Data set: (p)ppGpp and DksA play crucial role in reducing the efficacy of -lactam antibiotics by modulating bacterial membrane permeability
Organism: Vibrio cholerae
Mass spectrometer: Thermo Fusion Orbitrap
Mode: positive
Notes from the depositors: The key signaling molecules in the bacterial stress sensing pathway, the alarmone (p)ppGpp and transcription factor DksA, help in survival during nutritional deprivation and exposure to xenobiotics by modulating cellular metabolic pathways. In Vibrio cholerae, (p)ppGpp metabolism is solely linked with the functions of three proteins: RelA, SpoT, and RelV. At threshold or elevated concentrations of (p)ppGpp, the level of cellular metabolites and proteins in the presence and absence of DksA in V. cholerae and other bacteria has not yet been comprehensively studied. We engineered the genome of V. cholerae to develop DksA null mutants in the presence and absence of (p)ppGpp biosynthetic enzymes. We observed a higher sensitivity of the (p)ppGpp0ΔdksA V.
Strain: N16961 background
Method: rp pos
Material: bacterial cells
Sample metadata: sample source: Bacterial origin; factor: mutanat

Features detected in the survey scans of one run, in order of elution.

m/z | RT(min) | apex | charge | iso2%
229.216 | 1.99 | 1.1e4 | - | -
166.072 | 1.99 | 9.5e3 | - | -
374.103 | 1.99 | 7.9e3 | - | -
383.168 | 1.99 | 3.7e3 | - | -
223.097 | 1.99 | 3.2e3 | - | -
88.953 | 1.99 | 3.0e3 | - | -
240.205 | 1.99 | 2.8e3 | - | -
139.050 | 2.02 | 2.5e4 | - | -
225.060 | 2.02 | 2.1e4 | - | -
256.235 | 2.02 | 9.3e3 | - | -
170.081 | 2.02 | 8.2e3 | - | -
237.185 | 2.02 | 4.7e3 | - | -
95.086 | 2.05 | 3.8e4 | - | -
266.042 | 2.05 | 2.2e4 | - | -
270.014 | 2.05 | 1.6e4 | - | -
141.091 | 2.05 | 1.1e4 | - | -
121.040 | 2.05 | 7.8e3 | - | -
269.161 | 2.05 | 4.4e3 | - | -
166.986 | 2.05 | 4.4e3 | - | -
161.133 | 2.05 | 3.9e3 | - | -
148.976 | 2.08 | 3.0e4 | - | -
130.965 | 2.08 | 1.4e4 | - | -
227.237 | 2.08 | 1.1e4 | - | -
212.053 | 2.08 | 8.0e3 | - | -
122.068 | 2.08 | 8.0e3 | - | -
203.081 | 2.08 | 7.6e3 | - | -
75.081 | 2.08 | 6.2e3 | - | -
129.055 | 2.08 | 5.8e3 | - | -
301.059 | 2.08 | 4.8e3 | - | -
394.347 | 2.08 | 4.4e3 | - | -
100.112 | 2.08 | 3.6e3 | - | -
217.118 | 2.11 | 3.5e4 | 1 | -
207.174 | 2.11 | 2.9e4 | - | -
171.174 | 2.11 | 1.0e4 | - | -
183.102 | 2.11 | 9.7e3 | - | -
149.045 | 2.11 | 9.1e3 | - | -
173.154 | 2.11 | 7.8e3 | - | -
372.319 | 2.11 | 7.7e3 | - | -
126.055 | 2.11 | 6.4e3 | - | -
190.071 | 2.11 | 6.1e3 | - | -
354.057 | 2.11 | 6.1e3 | - | -
159.102 | 2.11 | 5.6e3 | - | -
234.952 | 2.11 | 5.3e3 | - | -
256.160 | 2.11 | 5.2e3 | - | -
107.967 | 2.11 | 4.9e3 | - | -
193.029 | 2.11 | 4.8e3 | - | -
107.001 | 2.11 | 4.6e3 | - | -
179.106 | 2.11 | 4.6e3 | - | -
124.120 | 2.11 | 3.9e3 | - | -
286.282 | 2.11 | 3.8e3 | - | -
106.004 | 2.11 | 3.3e3 | - | -
95.049 | 2.11 | 2.9e3 | - | -
199.206 | 2.14 | 1.4e4 | - | -
441.298 | 2.14 | 1.3e4 | - | -
203.086 | 2.14 | 1.3e4 | - | -
213.221 | 2.14 | 9.1e3 | - | -
91.039 | 2.14 | 7.9e3 | - | -
188.116 | 2.14 | 7.5e3 | - | -
163.148 | 2.14 | 6.0e3 | - | -
253.253 | 2.14 | 5.5e3 | - | -
283.213 | 2.14 | 4.1e3 | - | -
189.164 | 2.14 | 3.2e3 | - | -
404.127 | 2.14 | 3.1e3 | - | -
151.975 | 2.14 | 2.9e3 | - | -
141.016 | 2.17 | 2.4e4 | - | -
202.986 | 2.17 | 2.2e4 | - | -
174.991 | 2.17 | 9.3e3 | - | -
207.008 | 2.17 | 8.9e3 | - | -
162.998 | 2.17 | 8.4e3 | - | -
205.118 | 2.17 | 8.4e3 | - | -
221.024 | 2.17 | 7.5e3 | - | -
239.237 | 2.17 | 6.0e3 | - | -
281.248 | 2.17 | 5.6e3 | - | -
175.028 | 2.17 | 5.6e3 | - | -
449.122 | 2.17 | 5.5e3 | - | -
174.076 | 2.17 | 3.3e3 | - | -
147.014 | 2.17 | 3.1e3 | - | -
224.063 | 2.20 | 3.2e4 | - | -
101.023 | 2.20 | 3.1e4 | - | -
275.008 | 2.20 | 2.2e4 | - | -
135.081 | 2.20 | 1.8e4 | - | -
97.101 | 2.20 | 1.8e4 | - | -
130.965 | 2.20 | 1.4e4 | - | -
115.039 | 2.20 | 8.7e3 | - | -
218.959 | 2.20 | 8.2e3 | - | -
220.997 | 2.20 | 6.5e3 | - | -
187.009 | 2.20 | 6.3e3 | - | -
218.220 | 2.20 | 5.2e3 | - | -
282.279 | 2.20 | 5.1e3 | - | -
225.196 | 2.20 | 5.0e3 | - | -
249.977 | 2.20 | 4.7e3 | - | -
189.001 | 2.20 | 3.8e3 | - | -
112.076 | 2.20 | 3.1e3 | - | -
286.090 | 2.23 | 1.7e4 | - | -
264.108 | 2.23 | 8.1e3 | - | -
246.097 | 2.23 | 6.3e3 | - | -
129.127 | 2.26 | 2.6e4 | - | -
556.138 | 2.26 | 5.2e3 | - | -
143.034 | 2.26 | 3.6e3 | - | -
322.107 | 2.26 | 3.2e3 | - | -
